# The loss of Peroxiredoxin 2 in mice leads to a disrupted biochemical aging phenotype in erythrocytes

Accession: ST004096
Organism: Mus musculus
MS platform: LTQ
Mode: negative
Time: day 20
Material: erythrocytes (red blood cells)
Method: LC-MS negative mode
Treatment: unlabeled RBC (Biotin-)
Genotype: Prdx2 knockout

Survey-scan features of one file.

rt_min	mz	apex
5.40	555.5	1.2e4
5.40	398.3	1.1e4
5.40	368.2	7.8e3
5.40	527.3	7.7e3
5.40	414.3	6.6e3
5.40	408.2	6.3e3
5.40	452.5	5.7e3
5.40	766.5	5.5e3
5.40	623.5	4.5e3
5.40	523.1	4.4e3
5.41	555.3	1.3e4
5.41	400.2	1.2e4
5.41	429.3	1.1e4
5.41	401.2	9.6e3
5.41	588.4	9.1e3
5.41	554.4	7.4e3
5.41	791.7	7.1e3
5.41	494.6	6.9e3
5.41	469.4	6.1e3
5.41	434.6	5.7e3
5.41	562.4	5.4e3
5.41	244.2	4.9e3
5.41	580.7	4.1e3
5.41	772.7	3.2e3
5.41	195.2	2.8e3
5.41	142.3	2.6e3
5.41	495.9	1.2e4
5.41	309.3	1.0e4
5.41	430.4	9.7e3
5.41	373.3	8.9e3
5.41	862.5	7.3e3
5.41	646.7	7.2e3
5.41	310.6	6.1e3
5.41	565.6	5.5e3
5.41	449.4	5.0e3
5.41	408.7	4.9e3
5.41	144.2	4.5e3
5.41	724.1	4.4e3
5.41	203.2	4.3e3
5.41	238.3	3.4e3
